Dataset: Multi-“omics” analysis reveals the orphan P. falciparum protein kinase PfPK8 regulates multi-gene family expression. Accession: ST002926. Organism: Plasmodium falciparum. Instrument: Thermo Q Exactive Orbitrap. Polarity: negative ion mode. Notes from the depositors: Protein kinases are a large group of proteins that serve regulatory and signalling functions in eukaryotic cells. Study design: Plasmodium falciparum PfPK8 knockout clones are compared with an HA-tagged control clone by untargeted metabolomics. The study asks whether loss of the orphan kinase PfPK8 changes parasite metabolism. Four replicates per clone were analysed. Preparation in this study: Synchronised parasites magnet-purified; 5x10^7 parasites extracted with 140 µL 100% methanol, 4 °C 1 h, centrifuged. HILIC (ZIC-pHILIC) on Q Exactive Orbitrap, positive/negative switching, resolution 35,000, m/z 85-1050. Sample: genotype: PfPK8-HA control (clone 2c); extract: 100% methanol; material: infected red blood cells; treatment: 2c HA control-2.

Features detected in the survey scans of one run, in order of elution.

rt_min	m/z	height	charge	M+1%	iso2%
7.80	325.184	1.6e5	-	-	-
7.80	261.136	1.5e5	-	-	-
7.80	125.036	1.5e5	-	-	-
7.80	469.307	1.5e5	-	-	-
7.80	258.145	1.4e5	-	-	-
7.80	654.414	1.4e5	-	-	-
7.80	813.473	1.4e5	2	104	-
7.80	564.316	1.3e5	-	-	-
7.80	295.141	1.3e5	-	-	-
7.80	178.051	1.3e5	-	-	-
7.80	281.152	1.2e5	-	-	-
7.80	230.139	1.2e5	-	-	-
7.80	428.184	1.1e5	-	-	-
7.80	153.067	1.1e5	-	-	-
7.80	660.278	1.1e5	-	-	-
7.80	113.036	1.0e5	-	-	-
7.80	172.098	8.2e4	-	-	-
7.80	456.306	7.6e4	-	-	-
7.80	343.225	6.1e4	-	-	-
7.80	472.737	5.3e4	-	-	-
7.82	454.317	4.7e5	1	42	-
7.82	514.673	3.3e5	1	54	-
7.82	501.665	2.6e5	-	-	-
7.82	256.166	1.4e5	-	-	-
7.82	231.087	1.3e5	-	-	-
7.82	563.312	1.2e5	-	-	-
7.82	300.291	1.1e5	-	-	-
7.82	381.123	1.1e5	-	-	-
7.82	191.083	1.1e5	-	-	-
7.82	688.331	1.0e5	-	-	-
7.82	103.040	9.9e4	-	-	-
7.82	495.262	9.3e4	-	-	-
7.82	481.750	9.0e4	-	-	-
7.83	585.292	8.3e4	-	-	-
7.83	458.250	7.0e4	-	-	-
7.83	288.156	6.6e4	-	-	-
7.83	464.253	6.3e4	-	-	-
7.85	943.531	1.0e5	-	-	-
7.85	1030.352	7.2e4	-	-	-
7.85	915.501	7.0e4	-	-	-
7.85	482.757	6.7e4	-	-	-
7.85	941.515	6.2e4	-	-	-
7.85	1225.741	6.1e4	1	86	-
7.85	1004.338	6.1e4	-	-	-
7.87	112.975	1.1e5	-	-	-
7.87	712.491	4.7e4	-	-	-
7.88	823.587	5.4e4	-	-	-
7.90	400.253	5.4e4	-	-	-
7.93	297.066	3.0e5	1	14	-
7.93	426.286	2.0e5	1	28	-
7.93	742.546	1.4e5	1	59	-
7.93	135.031	9.7e4	-	-	-
7.93	794.556	7.6e4	1	57	-
7.93	699.488	5.1e4	-	-	-
7.94	112.979	1.2e5	-	-	-
7.94	88.040	5.7e4	-	-	-
7.96	718.533	6.0e4	-	-	-
7.96	847.657	5.4e4	-	-	-
7.98	277.119	7.7e4	-	-	-
7.98	277.144	4.8e4	-	-	-
7.98	850.614	4.7e4	-	-	-
7.99	87.008	4.6e5	1	5	-
8.01	214.833	7.5e4	-	-	-
8.01	846.586	6.1e4	-	-	-
8.01	861.549	5.3e4	-	-	-
8.02	309.129	1.3e5	1	15	-
8.04	110.008	5.2e4	-	-	-
8.04	835.532	5.2e4	1	68	-
8.06	112.975	1.1e5	-	-	-
8.06	746.563	7.3e4	-	-	-
8.11	260.104	9.3e4	-	-	-
8.13	312.266	6.8e4	-	-	-
8.13	112.999	4.9e4	-	-	-
8.14	267.146	2.2e5	-	-	-
8.14	218.123	6.7e4	-	-	-
8.14	810.528	5.1e4	-	-	-
8.16	164.035	3.0e5	-	-	-
8.16	132.012	1.7e5	-	-	-
8.16	144.976	8.0e4	-	-	-
8.16	200.088	5.4e4	-	-	-
8.16	730.538	5.4e4	-	-	-
8.16	112.972	5.3e4	-	-	-
8.17	382.173	1.8e5	-	-	-
8.17	535.289	9.7e4	1	37	-
8.17	257.239	5.6e4	-	-	-
8.17	253.131	5.3e4	-	-	-
8.19	169.098	1.8e5	-	-	-
8.19	112.994	1.7e5	-	-	-
8.21	416.187	1.4e5	-	-	-
8.21	120.046	4.9e4	-	-	-
8.22	150.056	7.5e4	-	-	-
8.22	699.489	5.1e4	1	65	-
8.24	401.183	1.1e5	-	-	-
8.24	112.975	9.8e4	-	-	-
8.24	529.241	7.8e4	-	-	-
8.24	264.117	7.3e4	2	43	-
8.24	701.513	6.4e4	-	-	-
8.27	249.055	1.9e5	1	6	-
8.29	597.386	8.0e4	-	-	-
8.29	665.327	6.8e4	1	32	-
8.30	112.977	1.7e5	-	-	-
8.30	473.311	5.2e4	-	-	-
8.32	766.537	5.0e4	-	-	-
8.33	112.994	1.1e5	-	-	-
8.37	165.040	5.7e4	-	-	-
8.40	100.986	2.1e5	-	-	-
8.40	116.960	1.2e5	-	-	-
8.40	160.949	7.4e4	-	-	-
8.42	144.067	1.8e5	-	-	-
8.50	116.929	5.0e4	-	-	-
8.53	181.072	8.9e4	-	-	-
8.53	161.046	4.8e4	-	-	-
8.55	300.135	4.6e5	1	18	-
8.55	375.188	5.4e4	-	-	-
8.56	112.978	1.5e5	-	-	-
8.58	237.071	9.1e4	-	-	-
8.58	714.470	8.4e4	-	-	-
8.58	332.146	8.0e4	-	-	-
8.58	215.129	6.6e4	-	-	-
8.58	125.036	5.0e4	-	-	-
8.60	213.124	1.8e5	-	-	-
8.60	218.104	1.2e5	-	-	-
8.61	132.868	5.4e4	-	-	-
8.63	112.995	1.7e5	-	-	-
8.63	130.051	1.5e5	-	-	-
8.64	212.835	6.1e4	-	-	-
8.66	257.151	2.0e5	-	-	-
8.67	261.069	4.8e4	-	-	-
8.69	255.089	2.4e5	1	14	-
8.69	112.999	5.9e4	-	-	-
8.69	186.056	5.7e4	-	-	-
8.69	221.155	5.2e4	-	-	-
8.69	237.045	4.8e4	-	-	-
8.71	244.130	6.9e4	-	-	-
8.72	238.127	5.3e4	-	-	-
8.74	299.066	7.1e4	-	-	-
8.74	623.272	4.8e4	-	-	-
8.76	613.230	6.2e4	-	-	-
8.77	103.015	7.5e4	-	-	-
8.79	105.936	7.2e4	-	-	-
8.79	385.173	5.1e4	-	-	-
8.79	134.865	4.9e4	-	-	-
8.80	260.077	9.7e4	-	-	-
8.80	98.967	5.0e4	-	-	-
8.80	303.063	4.8e4	-	-	-
8.82	185.112	1.4e5	-	-	-
8.82	607.350	9.0e4	-	-	-
8.82	519.153	5.6e4	-	-	-
8.82	100.040	4.7e4	-	-	-
8.83	608.336	5.9e4	-	-	-
8.83	101.736	5.9e4	-	-	-
8.83	479.255	5.3e4	-	-	-
8.85	623.334	1.8e5	-	-	-
8.85	335.068	6.6e4	-	-	-
8.85	705.423	5.4e4	-	-	-
8.88	275.047	2.1e5	-	-	-
8.88	89.017	1.1e5	-	-	-
8.88	119.050	6.1e4	-	-	-
8.90	736.273	9.0e4	-	-	-
8.90	918.601	6.3e4	-	-	-
8.90	93.972	4.8e4	-	-	-
8.91	341.146	1.8e5	-	-	-
8.91	637.349	7.1e4	-	-	-
8.93	495.250	8.0e4	-	-	-
8.93	463.259	5.3e4	-	-	-
8.93	179.057	5.0e4	-	-	-
8.94	654.286	7.6e4	-	-	-
8.94	319.037	6.1e4	-	-	-
8.94	973.370	5.1e4	-	-	-
8.97	160.062	5.1e4	-	-	-
8.99	579.245	1.5e5	-	-	-
8.99	237.038	7.5e4	-	-	-
8.99	624.337	6.0e4	-	-	-
8.99	497.229	5.5e4	-	-	-
8.99	114.990	5.3e4	-	-	-
9.00	359.124	7.7e4	-	-	-
9.02	112.992	1.0e5	-	-	-
9.02	692.431	6.5e4	-	-	-
9.04	737.268	7.8e4	-	-	-
9.04	93.973	7.6e4	-	-	-
9.04	117.056	7.4e4	-	-	-
9.04	620.272	6.8e4	-	-	-
9.04	155.108	5.3e4	-	-	-
9.05	513.146	3.1e5	1	25	-
9.05	735.271	2.7e5	-	-	-
9.05	751.243	6.6e4	-	-	-
9.07	267.066	7.9e4	-	-	-
9.08	917.600	1.9e5	-	-	-
9.11	516.331	1.2e5	-	-	-
9.13	89.019	3.7e5	-	-	-
9.13	220.079	1.1e5	-	-	-
9.13	238.069	1.1e5	-	-	-
9.13	239.061	8.1e4	-	-	-
9.13	134.047	7.5e4	-	-	-
9.15	675.390	3.2e5	1	39	-
9.15	237.137	2.9e5	-	-	-
9.15	851.488	2.5e5	1	64	-
9.15	696.299	1.9e5	1	36	21
9.15	475.118	9.9e4	-	-	-
9.15	301.088	9.5e4	-	-	-
